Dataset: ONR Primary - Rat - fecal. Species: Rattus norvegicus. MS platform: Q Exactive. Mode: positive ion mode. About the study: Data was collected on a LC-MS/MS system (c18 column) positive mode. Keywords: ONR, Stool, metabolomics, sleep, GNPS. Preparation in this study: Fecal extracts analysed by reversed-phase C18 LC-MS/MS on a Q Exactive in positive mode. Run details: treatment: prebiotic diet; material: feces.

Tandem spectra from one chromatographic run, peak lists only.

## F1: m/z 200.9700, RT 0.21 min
190.9888(100)
162.9940(26)
134.9989(22)
200.9730(21)
172.9782(13)
191.9897(11)
84.9599(9)
153.0096(9)
116.9883(5)
144.9833(3)
163.9947(3)
135.9997(2)

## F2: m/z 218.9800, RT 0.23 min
218.9839(100)
190.9888(19)
200.9731(18)
84.9599(4)
172.9783(3)
134.9989(3)
162.9939(3)
201.9740(2)
191.9896(2)
84.0809(2)
182.9618(1)
116.9884(1)
130.0864(1)
153.0095(1)
154.9670(1)

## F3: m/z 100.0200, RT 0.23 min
82.0139(100)
58.9982(47)
77.0086(25)
83.0144(5)
95.0190(3)
59.9990(3)

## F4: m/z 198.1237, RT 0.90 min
198.1257(100)
180.1136(95)
74.0969(15)
112.0872(13)
89.0423(10)
84.0812(9)
142.0499(5)
134.0969(5)
138.0916(5)
100.0759(4)
152.1069(4)
69.0704(3)
180.8980(3)
112.0988(2)

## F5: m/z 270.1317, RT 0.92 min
270.1308(100)
251.1399(39)
84.0813(34)
70.0655(23)
99.0799(21)

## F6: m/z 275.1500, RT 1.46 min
275.1506(100)
257.1400(24)
243.9757(5)
101.0603(5)
61.9087(4)

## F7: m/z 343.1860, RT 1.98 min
343.1875(100)
101.0603(12)
84.0811(4)
86.0967(4)
70.0656(3)
197.8535(3)

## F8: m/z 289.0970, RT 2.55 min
289.0971(100)
189.1023(5)
190.0867(1)
90.9769(1)

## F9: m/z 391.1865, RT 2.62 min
391.1868(100)
273.1234(29)
291.1342(6)
101.0595(3)
274.1270(3)
245.1284(2)
55.0547(2)
173.0715(2)
84.0809(1)
104.0528(1)
86.0965(1)
273.1536(1)
261.0909(1)
83.0493(1)
233.0946(1)
149.0234(1)
70.0657(1)
116.0705(1)

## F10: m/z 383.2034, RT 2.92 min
383.2050(100)
84.0811(13)
133.0318(12)
130.0865(9)
72.0809(8)
116.0709(7)
288.3272(7)
181.9987(7)
86.0966(7)
357.3924(6)
86.8749(6)

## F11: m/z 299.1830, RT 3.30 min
299.1799(100)
107.0493(43)
263.1078(35)
281.1173(32)
126.0918(24)
133.0648(12)
187.0759(9)
253.8816(9)
145.0645(7)
282.1211(7)
101.9823(6)

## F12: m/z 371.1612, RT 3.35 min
371.1614(100)
144.1017(7)
84.0810(7)
86.0966(6)
241.0998(5)
204.1045(4)

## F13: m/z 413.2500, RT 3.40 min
413.2517(100)
221.1651(10)
59.0498(10)
70.0655(9)
116.0709(8)
131.0713(6)
395.2429(6)
84.0809(6)
277.1049(5)
246.1539(4)
93.0704(4)

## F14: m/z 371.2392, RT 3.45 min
371.2414(100)
271.1446(3)
84.8654(2)

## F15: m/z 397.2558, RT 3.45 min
397.2569(100)
275.1885(7)
72.0813(7)
187.8679(7)
86.0969(7)
84.0809(7)
250.0307(6)

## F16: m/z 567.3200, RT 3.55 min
345.1815(100)
442.2359(48)
567.3186(41)
470.2641(29)
166.0866(13)
180.1015(12)
123.1580(8)
268.9900(7)
84.0811(7)
129.9555(7)
263.8383(6)
140.0294(6)
127.1429(6)

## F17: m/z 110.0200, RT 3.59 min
87.0042(100)
77.9990(12)
96.0094(10)
67.0547(4)
88.0043(3)
72.9375(3)

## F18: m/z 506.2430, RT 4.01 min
483.2263(100)
437.2222(11)
484.2282(10)
401.2004(9)
419.2094(9)
465.2160(8)
455.2228(6)
134.0450(5)
286.2526(5)
64.9566(4)

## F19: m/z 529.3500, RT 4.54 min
529.3562(100)
465.2525(15)
447.2425(13)
444.2198(8)
274.1431(8)
387.2285(8)
346.2610(8)
81.0546(7)
211.9958(7)
292.2092(7)
188.8582(6)
131.9316(6)
57.0746(5)

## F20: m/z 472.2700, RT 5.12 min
449.2581(100)
431.2420(54)
80.9481(29)
413.2363(12)
432.2520(9)
450.2614(8)
95.0856(4)
121.1014(3)
395.2299(2)
109.1012(2)
133.1010(2)
175.1482(2)

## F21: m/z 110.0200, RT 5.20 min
87.0042(100)
96.0094(14)
77.9990(13)
67.0547(8)
88.0042(7)
72.9375(2)
81.0702(2)

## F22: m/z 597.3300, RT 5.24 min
341.1867(100)
228.1019(92)
180.1021(55)
369.1812(31)
208.0614(6)
473.0038(6)
100.8615(5)
169.8853(5)

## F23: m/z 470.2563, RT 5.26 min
447.2419(100)
429.2314(30)
448.2451(13)
430.2352(2)
80.9484(2)

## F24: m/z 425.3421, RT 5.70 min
84.0811(100)
425.3458(29)
90.9770(18)
144.1022(6)
85.0845(5)
109.1012(5)
155.9529(4)
220.9374(4)
147.1174(4)
119.0857(4)
420.2174(4)
406.3155(3)
80.0621(3)

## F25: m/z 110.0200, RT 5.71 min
87.0043(100)
77.9991(11)
96.0095(10)
88.0043(10)
67.0550(6)
97.0104(5)
72.9378(2)

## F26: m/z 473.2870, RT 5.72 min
80.9481(100)
449.2570(24)
473.2898(21)
431.2494(11)
450.2614(10)
413.2358(9)
437.2620(7)
227.8267(5)
263.7331(5)
189.9688(5)
203.1051(5)

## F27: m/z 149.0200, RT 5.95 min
149.0236(100)
121.0289(28)
105.0333(7)
126.0550(7)
121.1014(6)
100.9227(5)
87.9456(4)
50.0359(4)

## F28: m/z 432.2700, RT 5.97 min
308.1498(100)
364.2125(13)
309.1509(11)
100.0761(10)
290.1407(10)
203.9884(8)
351.8554(7)
200.2388(7)

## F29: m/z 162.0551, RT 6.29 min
162.0551(100)
84.9602(10)
80.9313(6)

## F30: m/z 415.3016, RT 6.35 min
415.3035(100)
115.0368(29)
397.3111(6)
220.9356(2)
167.0706(2)
135.1459(2)
80.9480(2)
147.1166(2)
323.2583(2)
64.9778(2)
296.0667(2)
174.2107(1)
100.0756(1)

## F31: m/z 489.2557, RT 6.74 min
421.2692(100)
90.9769(29)
489.2571(14)
422.2733(6)
82.9453(5)
79.9776(2)
79.9901(2)

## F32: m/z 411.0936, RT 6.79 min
411.0936(100)
149.0967(42)
321.3979(7)
80.9482(7)
149.8419(6)
162.1860(5)
136.8543(5)

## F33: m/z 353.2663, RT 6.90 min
353.2665(100)
80.9482(14)
90.9766(3)
289.1227(3)
226.9521(3)
57.0315(3)
52.9285(3)

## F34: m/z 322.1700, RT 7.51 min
265.0974(100)
322.1674(52)
252.0899(27)
266.1008(6)
251.0820(6)
193.7715(5)
76.8748(5)
66.0294(4)
64.9779(4)
193.7918(4)
65.0709(4)
77.9402(3)
55.9143(3)

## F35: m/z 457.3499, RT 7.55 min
457.3503(100)
115.0368(34)
184.8901(9)
252.8775(4)
193.1243(2)

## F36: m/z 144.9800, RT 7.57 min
121.9663(100)
62.9296(19)
103.9557(11)
144.9824(5)

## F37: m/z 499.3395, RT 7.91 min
499.3394(100)
90.9766(18)
158.9646(17)
226.9518(15)
335.3991(4)
424.4116(3)
367.7264(3)
470.0791(3)
296.9781(3)
277.3460(3)
402.2344(3)
208.9001(3)

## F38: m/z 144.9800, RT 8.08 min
121.9663(100)
62.9296(20)
103.9557(11)
144.9824(5)

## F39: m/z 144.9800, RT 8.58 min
121.9663(100)
62.9295(19)
103.9557(11)
144.9823(6)

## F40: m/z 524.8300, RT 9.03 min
184.8892(100)
252.8768(70)
320.8638(41)
388.8502(6)
250.2068(6)
439.0047(6)
143.0331(5)
168.0429(5)

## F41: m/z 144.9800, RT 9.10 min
121.9662(100)
62.9295(21)
103.9556(11)
144.9823(5)

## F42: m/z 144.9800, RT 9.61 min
121.9664(100)
62.9296(20)
103.9557(11)
144.9824(6)

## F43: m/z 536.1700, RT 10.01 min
299.0618(100)
167.0558(33)
91.0576(25)
195.9705(23)
263.9582(22)
149.0451(20)
344.9778(12)
281.0520(10)
239.0953(10)
331.9463(10)
300.0630(10)
359.0294(8)
415.0376(8)
225.0437(8)
73.0475(6)
283.0309(4)
223.0625(2)
503.1101(2)
414.6522(2)

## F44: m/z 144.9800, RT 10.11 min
121.9664(100)
62.9296(19)
103.9557(11)
144.9824(6)

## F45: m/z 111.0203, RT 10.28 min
70.0656(100)
69.0452(95)
63.9025(41)
55.0705(40)

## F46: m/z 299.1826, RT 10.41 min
299.1824(100)
162.9980(13)
90.9767(10)
147.1111(7)
212.1962(7)
185.8944(6)

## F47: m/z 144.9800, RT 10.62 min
121.9663(100)
62.9295(20)
103.9557(11)
144.9824(6)

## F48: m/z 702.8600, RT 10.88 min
226.9521(100)
90.9767(55)
158.9646(47)
362.9242(7)
256.8201(5)
543.7856(5)
308.8200(5)
113.0586(4)
59.0499(4)

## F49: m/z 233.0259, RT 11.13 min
104.0084(100)
87.9773(65)
147.0144(35)
150.0678(8)

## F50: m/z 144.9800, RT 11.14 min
121.9663(100)
62.9295(18)
103.9557(11)
144.9824(6)

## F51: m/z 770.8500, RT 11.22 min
226.9520(100)
158.9644(58)
90.9768(35)
629.1755(9)
59.0496(8)
370.9135(8)
168.9268(7)
290.0458(6)

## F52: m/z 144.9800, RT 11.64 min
121.9662(100)
62.9295(19)
103.9557(11)
144.9822(6)

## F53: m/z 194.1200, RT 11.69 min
194.1174(100)
135.0441(75)
58.0657(16)
89.0597(5)
167.8863(4)

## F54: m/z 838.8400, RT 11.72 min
226.9520(100)
158.9641(45)
90.9768(37)
362.9267(10)
534.4865(8)
277.7800(7)
273.9047(7)
683.7972(7)
59.0497(6)
472.4826(6)

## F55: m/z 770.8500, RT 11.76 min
226.9518(100)
158.9644(63)
90.9768(55)
362.9260(16)
294.9377(3)
430.9151(3)

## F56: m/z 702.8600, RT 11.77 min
226.9518(100)
158.9643(59)
90.9768(49)
362.9268(12)
294.9392(5)

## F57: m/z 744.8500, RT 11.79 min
200.9524(100)
64.9779(46)
336.9269(24)
90.9767(7)
226.9519(6)
158.9640(5)
404.9164(5)

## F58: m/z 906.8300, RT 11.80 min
226.9518(100)
158.9642(55)
90.9768(46)
362.9257(23)
430.9150(11)
459.7121(3)
556.8126(3)
294.9385(3)
437.0661(3)
64.9523(3)
83.9914(3)

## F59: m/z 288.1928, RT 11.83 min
165.1139(100)
124.0870(77)
80.9480(58)
166.0976(38)
83.0606(32)
90.9767(29)
82.9452(20)
148.0872(6)
73.9538(5)
280.0345(5)
110.8572(5)

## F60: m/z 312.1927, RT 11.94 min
248.9005(100)
266.9110(58)
192.9110(57)
84.9598(53)
174.9001(34)
220.9055(26)
210.9216(22)
189.1135(19)
238.9175(18)
230.1403(14)
230.8907(13)
247.9046(11)
265.9136(5)
124.0872(5)
266.8818(4)
107.0609(4)
202.8960(3)
102.9707(3)
312.1909(3)
254.1393(3)
148.0870(3)
237.9104(3)
